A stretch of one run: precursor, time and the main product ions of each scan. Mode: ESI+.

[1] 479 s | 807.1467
{"peaks": [[184.0735,10],[361.2840,1],[387.2991,2],[420.3220,2],[446.3398,1],[604.6050,2],[605.5984,2],[623.4980,3],[665.5799,5],[748.6108,6],[748.6357,4],[749.6503,2],[766.5673,1],[767.5547,1],[777.6094,5],[787.6804,2],[804.5544,2],[807.1473,100]]}

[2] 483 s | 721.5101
{"peaks": [[59.0622,6],[100.1169,2],[184.0719,2],[580.5395,12],[604.5948,3],[721.5045,100]]}

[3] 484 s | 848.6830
{"peaks": [[184.0734,42],[789.6824,4],[790.6317,100]]}

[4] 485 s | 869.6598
{"peaks": [[184.0739,15],[750.5900,6],[793.6645,5],[809.6525,57],[810.6161,5],[811.6084,100]]}

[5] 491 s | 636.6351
{"peaks": [[50.9692,1],[59.0632,11],[264.2664,3],[264.2840,2],[282.2833,2],[337.2711,5],[578.5836,2],[601.5253,13],[618.6259,3],[618.6416,3],[636.6424,100]]}

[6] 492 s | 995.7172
{"peaks": [[184.0730,13],[801.6860,100],[995.7128,21]]}

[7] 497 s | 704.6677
{"peaks": [[59.0625,10],[125.0052,1],[184.0718,17],[184.8660,1],[185.0776,5],[369.3593,3],[370.3574,1],[407.3125,2],[407.3269,1],[628.5974,5],[669.5291,1],[669.5820,1],[686.5670,1],[687.5639,7],[702.3743,2],[704.6647,100]]}

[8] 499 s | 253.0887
{"peaks": [[59.0628,41],[116.9680,59],[134.9782,5],[195.0362,100],[253.0897,11]]}

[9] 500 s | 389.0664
{"peaks": [[116.9681,25],[134.9788,3],[195.0362,100],[371.0552,21],[389.0666,7]]}

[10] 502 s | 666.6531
{"peaks": [[59.0627,6],[262.2534,1],[264.2694,2],[300.2892,1],[311.2960,5],[337.2751,4],[369.3394,7],[590.5909,1],[608.6083,1],[618.6202,1],[630.6127,3],[631.5687,17],[648.6252,17],[649.3064,1],[649.4412,1],[649.5656,2],[664.5464,2],[666.6459,100]]}

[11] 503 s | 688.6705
{"peaks": [[59.0629,11],[195.0394,1],[341.3083,8],[494.3996,3],[494.4561,1],[630.6058,6],[653.4720,4],[653.5172,3],[653.5547,7],[653.5954,6],[671.4453,2],[671.4905,1],[671.5590,5],[688.6642,100]]}

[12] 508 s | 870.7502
{"peaks": [[184.0729,9],[632.6236,4],[676.6048,3],[794.6894,13],[811.6151,2],[812.6176,73],[815.6890,3],[837.6880,4],[867.9609,2],[870.7520,100]]}

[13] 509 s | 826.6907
{"peaks": [[184.0735,37],[467.3723,5],[493.3860,4],[654.6189,9],[778.6093,27],[815.6996,100]]}

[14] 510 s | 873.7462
{"peaks": [[184.0735,13],[815.7002,100],[873.7521,13]]}

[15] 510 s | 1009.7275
{"peaks": [[184.0736,11],[815.7000,100],[1009.7274,22]]}

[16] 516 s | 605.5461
{"peaks": [[59.0606,2],[217.0188,19],[236.2384,6],[237.2419,5],[250.2519,3],[253.2694,2],[254.2688,3],[264.2704,15],[265.2754,17],[271.2007,2],[279.1216,3],[283.2916,6],[335.1676,4],[335.1850,3],[354.2428,2],[411.0488,20],[587.5845,10],[605.5552,100]]}

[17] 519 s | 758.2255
{"peaks": [[147.0649,1],[149.0435,1],[184.0737,5],[207.0321,1],[221.0846,3],[267.0023,1],[281.0517,12],[295.1049,1],[299.0623,2],[326.9630,1],[341.0204,6],[355.0718,4],[359.0328,1],[400.9789,1],[415.0396,5],[429.0887,7],[503.1079,11],[758.2222,100]]}

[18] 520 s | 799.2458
{"peaks": [[59.0629,11],[184.0732,7],[217.0173,24],[393.0442,2],[411.0491,44],[587.0568,6],[605.0768,16],[739.5565,2],[740.4703,3],[758.5544,1],[760.5988,4],[781.5236,2],[781.5577,2],[782.5417,2],[782.5637,4],[782.6058,2],[796.6695,3],[799.2505,100]]}

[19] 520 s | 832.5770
{"peaks": [[184.0736,13],[185.0766,4],[186.0758,2],[195.0347,4],[535.4307,1],[537.4521,1],[561.4455,2],[587.4721,1],[649.5182,6],[773.5062,9],[774.6151,3],[813.6734,1],[823.6716,1],[824.6738,1],[825.6683,2],[826.6478,2],[829.7056,1],[832.5845,100]]}

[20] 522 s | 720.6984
{"peaks": [[59.0632,7],[184.0729,3],[296.2980,1],[369.3457,1],[579.5339,20],[644.6288,5],[657.6241,1],[685.5545,1],[703.5881,2],[720.6983,100]]}

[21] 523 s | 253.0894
{"peaks": [[59.0633,41],[116.9681,60],[134.9789,5],[195.0364,100],[253.0900,9]]}

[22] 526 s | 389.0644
{"peaks": [[116.9685,24],[134.9786,4],[195.0362,100],[371.0561,20],[389.0650,7]]}

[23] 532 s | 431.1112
{"peaks": [[116.9681,12],[195.0357,59],[237.0832,100],[371.0622,3],[431.1118,12]]}

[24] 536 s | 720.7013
{"peaks": [[59.0630,10],[184.0751,7],[263.2347,3],[347.2936,4],[369.3529,31],[423.3715,6],[461.3708,7],[561.4930,16],[579.5350,100],[579.5798,6],[660.6354,7],[662.6530,6],[685.5591,8],[702.6938,4],[703.5814,10],[720.6976,93]]}

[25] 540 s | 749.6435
{"peaks": [[59.0626,6],[264.2693,22],[433.3528,3],[614.6171,5],[632.6329,100],[650.6436,30]]}

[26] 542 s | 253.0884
{"peaks": [[59.0630,44],[116.9683,65],[134.9783,5],[195.0365,100],[253.0908,12]]}

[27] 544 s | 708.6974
{"peaks": [[59.0624,11],[264.2711,1],[278.2783,1],[409.3296,2],[411.3470,3],[435.3453,5],[437.3559,2],[463.3840,2],[521.4545,1],[549.4849,12],[551.3339,1],[575.5024,1],[603.5479,1],[632.6346,4],[650.6545,2],[673.5726,1],[706.4517,1],[708.6971,100]]}

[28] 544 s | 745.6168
{"peaks": [[59.0627,7],[184.0732,16],[185.0833,4],[219.1724,3],[604.5244,7],[685.4379,4],[687.6466,4],[745.6163,100]]}

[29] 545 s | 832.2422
{"peaks": [[147.0629,1],[184.0738,3],[207.0234,1],[221.0844,3],[266.9996,1],[281.0534,5],[299.0546,1],[341.0211,2],[355.0721,20],[415.0388,3],[429.0891,5],[503.0973,3],[577.1225,2],[600.5093,1],[649.5033,1],[815.2008,1],[829.5611,1],[832.2422,100]]}

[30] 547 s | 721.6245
{"peaks": [[59.0633,11],[184.0706,3],[195.0363,1],[369.3446,5],[370.3513,6],[397.2792,3],[576.5131,6],[580.5378,9],[580.5669,1],[622.6376,2],[686.5971,5],[686.6433,5],[721.6199,100]]}

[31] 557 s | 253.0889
{"peaks": [[59.0630,42],[116.9683,63],[134.9783,5],[195.0360,100],[253.0886,10]]}

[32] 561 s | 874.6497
{"peaks": [[217.0183,34],[680.6207,83],[874.6497,100]]}

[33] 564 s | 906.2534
{"peaks": [[184.0744,1],[221.0845,2],[266.9981,1],[281.0510,3],[295.1036,1],[299.0623,1],[341.0193,3],[355.0703,10],[359.0286,1],[415.0400,1],[429.0895,16],[503.1083,1],[651.1517,1],[889.2349,1],[906.2595,100]]}

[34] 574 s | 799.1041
{"peaks": [[217.0184,54],[411.0471,100],[587.0721,4],[605.0753,36],[781.6581,4],[799.1075,21]]}

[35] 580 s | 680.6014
{"peaks": [[277.2106,5],[295.2239,4],[313.2803,3],[369.3528,57],[439.2083,4],[495.2581,10],[495.2785,13],[551.3284,17],[607.3875,52],[662.6971,5],[663.4568,100],[680.6086,61]]}

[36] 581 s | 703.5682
{"peaks": [[184.0742,30],[429.3153,6],[509.2988,10],[668.6544,8],[668.6769,3],[685.3032,2],[703.5750,100]]}

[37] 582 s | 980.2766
{"peaks": [[184.0751,2],[221.0852,3],[281.0485,5],[299.0615,2],[341.0192,2],[355.0710,8],[429.0846,8],[503.1095,10],[595.4719,7],[597.4915,12],[599.4945,2],[785.5681,3],[786.5917,11],[786.6212,4],[897.6964,3],[963.2228,2],[963.2650,1],[980.2752,100]]}

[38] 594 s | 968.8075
{"peaks": [[203.1795,4],[269.2272,4],[287.2371,3],[311.2379,5],[337.2736,13],[339.2890,3],[621.4869,9],[623.5038,100],[647.5031,74],[649.5186,24],[669.4866,4],[671.5032,18],[951.7385,29]]}

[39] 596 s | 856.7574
{"peaks": [[261.2215,5],[263.2369,3],[337.2749,9],[557.4598,5],[559.4735,100],[561.4886,87],[571.4714,13],[573.4875,8],[575.5043,14],[583.4728,7],[585.4905,14],[587.5049,5],[597.4893,64],[599.5049,70],[601.5208,4],[617.5118,3],[821.7057,6],[839.7141,53]]}

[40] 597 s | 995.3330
{"peaks": [[195.0359,52],[201.1636,2],[221.0780,3],[221.0909,6],[222.0866,6],[282.0507,3],[295.0937,3],[295.1112,3],[296.1035,8],[369.1225,6],[370.1200,8],[647.4915,7],[647.5238,3],[649.5156,8],[649.5347,5],[673.5229,16],[697.5121,5],[995.3304,100]]}

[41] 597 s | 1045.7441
{"peaks": [[116.9689,4],[195.0364,96],[850.7051,5],[851.7043,15],[1045.7384,100]]}

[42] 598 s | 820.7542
{"peaks": [[520.4446,32],[521.4527,60],[522.4606,93],[523.4644,100],[524.4747,24],[525.4787,23],[546.4589,50],[547.4643,69],[548.4753,55],[549.4794,69],[573.4858,15],[574.4921,61],[575.4952,82],[576.5078,25],[577.5093,39],[602.5226,22],[603.5266,34],[803.7025,38]]}

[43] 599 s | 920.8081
{"peaks": [[269.2265,4],[287.2366,6],[313.2559,4],[337.2749,11],[573.4881,38],[574.4916,11],[575.4953,10],[597.4878,17],[599.5042,100],[601.5167,8],[621.4880,6],[623.5045,88],[625.5186,31],[647.5006,7],[649.5186,30],[885.7326,6],[903.7432,74],[917.8088,4]]}

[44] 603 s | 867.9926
{"peaks": [[523.4750,76],[547.4675,25],[549.4825,25],[550.4816,30],[552.5123,24],[563.8009,25],[564.7926,33],[565.7965,30],[571.4756,39],[578.5256,58],[579.5330,77],[579.5460,30],[580.5379,100],[594.4677,38],[597.4874,35],[611.8923,41],[623.4930,35],[864.9330,29]]}

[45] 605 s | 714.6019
{"peaks": [[135.1169,3],[147.1217,4],[161.1294,3],[175.1468,4],[215.1768,3],[243.2065,4],[247.2406,4],[287.2766,4],[367.3445,6],[369.3525,100],[385.3505,11],[714.6075,37]]}

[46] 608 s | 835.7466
{"peaks": [[59.0628,7],[184.0751,2],[339.2747,1],[521.4575,7],[523.4699,9],[538.4766,1],[540.5017,1],[547.4700,9],[549.4886,8],[561.4741,2],[562.4800,1],[564.4998,1],[575.5026,11],[576.4972,3],[577.5187,4],[578.5098,3],[603.5386,2],[835.7487,100]]}

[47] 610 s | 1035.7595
{"peaks": [[116.9673,3],[195.0370,100],[841.6793,18],[847.7657,7],[851.6680,3],[851.7352,6],[901.7183,4],[991.7164,4],[1035.7551,93]]}

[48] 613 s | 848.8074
{"peaks": [[547.4711,13],[548.4755,43],[549.4823,71],[550.4911,89],[551.4943,90],[552.5057,9],[553.5081,9],[573.4880,20],[574.4917,76],[575.4957,100],[576.5062,62],[577.5097,73],[579.5244,6],[601.5181,9],[602.5226,35],[603.5259,48],[813.7220,6],[831.7341,29]]}

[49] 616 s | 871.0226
{"peaks": [[233.1897,5],[287.2364,5],[313.2741,13],[523.4715,13],[549.4833,79],[551.5042,68],[571.4755,30],[573.4861,65],[575.5032,75],[577.5176,17],[597.4875,100],[599.5035,37],[601.5202,9],[603.5375,22],[625.5212,9],[835.7188,9],[853.7285,59],[867.9431,5]]}

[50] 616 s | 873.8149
{"peaks": [[261.2219,6],[263.2375,10],[264.2405,4],[313.2738,6],[337.2744,4],[573.4869,38],[574.4897,53],[575.5003,82],[576.5038,100],[577.5176,29],[578.5200,41],[599.5010,68],[600.5048,96],[601.5195,25],[602.5198,44],[838.7363,16],[856.7439,91],[870.9665,9]]}

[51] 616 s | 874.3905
{"peaks": [[573.4861,10],[574.4901,21],[575.5021,50],[576.5057,100],[577.5116,24],[578.5217,15],[599.5028,28],[600.5065,69],[601.5123,17],[602.5208,14],[838.7361,3],[856.7460,28],[857.7479,10]]}

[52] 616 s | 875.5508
{"peaks": [[573.4874,4],[574.4891,15],[575.4966,38],[576.5055,76],[577.5112,100],[578.5145,64],[579.5234,16],[580.5316,7],[599.4998,8],[600.5044,42],[601.5100,68],[602.5141,46],[603.5250,13],[604.5310,8],[840.7439,4],[857.7486,15],[858.7516,41]]}

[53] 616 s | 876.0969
{"peaks": [[574.4882,12],[575.4962,33],[576.5039,69],[577.5096,100],[578.5135,85],[579.5239,17],[580.5275,13],[599.5031,5],[600.5068,31],[601.5105,69],[602.5139,66],[603.5236,13],[604.5283,12],[840.7393,6],[858.7530,62],[872.9656,3]]}

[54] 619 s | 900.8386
{"peaks": [[263.2363,3],[575.5004,6],[576.5065,11],[577.5104,12],[598.4904,5],[599.5020,28],[600.5071,76],[601.5119,100],[602.5219,91],[603.5259,99],[604.5387,25],[605.5413,28],[626.5223,12],[627.5258,16],[865.7558,11],[883.7654,87],[897.8896,5]]}

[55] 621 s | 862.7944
{"peaks": [[561.4903,23],[562.4915,65],[563.4972,100],[564.5083,96],[565.5105,97],[575.5012,28],[576.5091,47],[577.5124,49],[587.5068,16],[588.5095,47],[589.5118,65],[590.5266,12],[591.5290,18],[601.5222,14],[602.5254,37],[603.5277,75],[605.5436,13],[845.7507,32]]}

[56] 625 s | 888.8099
{"peaks": [[575.4989,7],[587.4995,10],[588.5079,34],[589.5116,65],[590.5209,91],[591.5284,100],[592.5357,17],[593.5388,18],[599.5031,17],[600.5061,53],[601.5112,65],[602.5214,31],[603.5247,39],[614.5189,10],[615.5273,7],[853.7773,6],[870.8569,31],[871.7660,67]]}

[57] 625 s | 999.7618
{"peaks": [[100.1150,5],[116.9684,4],[143.1160,6],[195.0364,100],[575.5087,9],[601.5343,5],[602.5112,4],[652.5250,8],[652.5414,7],[653.5445,6],[654.5610,9],[698.5253,7],[879.7338,11],[939.7447,28],[957.7444,12],[982.6998,15],[982.7620,6],[982.8135,5]]}

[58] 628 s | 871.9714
{"peaks": [[250.2424,14],[252.2716,14],[537.4848,28],[537.5199,18],[552.5028,21],[572.4791,16],[572.5766,100],[574.4963,76],[574.5886,37],[597.4791,11],[598.4945,27],[599.5247,17],[600.5103,33],[600.6097,20],[601.5128,11],[601.5395,11],[813.6077,13],[854.8263,44]]}

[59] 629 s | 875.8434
{"peaks": [[263.2386,8],[264.2417,4],[265.2546,4],[313.2753,4],[339.2909,4],[574.4922,5],[575.5029,73],[576.5062,94],[577.5176,69],[578.5211,85],[601.5186,74],[602.5220,100],[603.5377,12],[604.5375,27],[840.7539,8],[858.7642,45],[872.9835,8]]}

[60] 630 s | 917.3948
{"peaks": [[611.8807,14],[612.8853,100],[613.8929,73],[614.8956,8]]}

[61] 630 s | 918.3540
{"peaks": [[612.8862,23],[613.8906,100],[614.8984,21],[918.3503,78]]}

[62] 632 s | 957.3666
{"peaks": [[59.0631,6],[100.1141,3],[578.5092,1],[699.5324,1],[763.6091,1],[939.8829,1],[954.2756,1],[954.3124,1],[957.3692,100]]}

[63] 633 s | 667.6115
{"peaks": [[148.1214,4],[161.1301,5],[259.2345,5],[260.2451,4],[368.3401,4],[369.3487,29],[370.3571,89],[371.3602,100],[372.3601,44],[667.6113,56]]}

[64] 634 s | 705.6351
{"peaks": [[59.0632,32],[135.1204,5],[149.1325,5],[161.1342,8],[175.1506,4],[184.0716,14],[195.0354,5],[233.2302,4],[243.2117,15],[257.2241,6],[259.2448,4],[273.2535,18],[287.2771,10],[313.2845,4],[369.3531,100],[383.3645,8],[687.4734,7],[705.6268,76]]}

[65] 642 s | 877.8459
{"peaks": [[575.5019,9],[576.5072,16],[577.5185,71],[578.5215,100],[579.5339,7],[580.5370,14],[603.5350,48],[604.5382,85],[606.5530,3],[860.7776,7]]}

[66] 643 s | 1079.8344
{"peaks": [[116.9674,4],[184.0726,3],[195.0353,80],[1079.8197,100]]}

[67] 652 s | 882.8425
{"peaks": [[369.3513,1],[551.5063,1],[552.5100,3],[553.5073,2],[577.5190,1],[578.5221,3],[579.5267,8],[580.5312,13],[581.5374,14],[582.5448,10],[583.5480,6],[606.5543,2],[607.5563,9],[608.5616,14],[609.5668,11],[865.8156,1],[882.8301,100]]}

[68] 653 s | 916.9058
{"peaks": [[264.2693,7],[575.5016,25],[591.5386,9],[601.5214,14],[603.5349,55],[611.8793,15],[612.8853,29],[613.8909,17],[614.6241,9],[615.5311,22],[617.5504,100],[619.5671,44],[629.5562,13],[632.6284,9],[634.6535,6],[643.5602,24],[898.8962,57],[899.8103,11]]}

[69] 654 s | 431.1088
{"peaks": [[116.9684,15],[134.9795,5],[195.0363,67],[237.0843,100],[431.1134,5]]}

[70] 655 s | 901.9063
{"peaks": [[252.2752,6],[579.5336,17],[599.5181,8],[600.4993,8],[600.5243,8],[601.5216,47],[602.5177,84],[602.6224,100],[603.5389,24],[604.5123,11],[604.5406,47],[604.6477,8],[628.5228,6],[628.5454,9],[871.7701,96],[884.7648,10],[884.7943,11],[884.8826,20]]}

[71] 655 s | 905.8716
{"peaks": [[577.5156,4],[578.5202,6],[603.5340,40],[604.5381,75],[605.5505,55],[606.5532,100],[607.5657,5],[608.5695,12],[631.5635,4],[632.5685,10],[888.8046,5]]}

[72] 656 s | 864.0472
{"peaks": [[308.3029,3],[369.3549,8],[563.5402,38],[564.5455,88],[566.5262,5],[577.4993,5],[577.5186,13],[578.5201,24],[589.5480,28],[589.5695,11],[589.5986,3],[590.5606,100],[604.5350,5],[846.7953,24]]}

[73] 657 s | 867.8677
{"peaks": [[253.2529,3],[579.5334,75],[580.5372,100],[865.0287,3]]}

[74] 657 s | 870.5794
{"peaks": [[578.6754,4],[579.5339,30],[580.5361,63],[581.5426,82],[582.5441,100],[583.5469,55]]}

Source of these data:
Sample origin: Homo sapiens
Study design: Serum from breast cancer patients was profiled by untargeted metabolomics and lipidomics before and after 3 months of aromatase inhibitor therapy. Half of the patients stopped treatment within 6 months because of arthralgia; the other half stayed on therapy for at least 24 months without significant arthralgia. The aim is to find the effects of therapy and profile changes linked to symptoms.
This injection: clinical group: no significant arthralgia, stayed on therapy; material: serum; method: positive mode; treatment: before aromatase inhibitor therapy; time: baseline
Project: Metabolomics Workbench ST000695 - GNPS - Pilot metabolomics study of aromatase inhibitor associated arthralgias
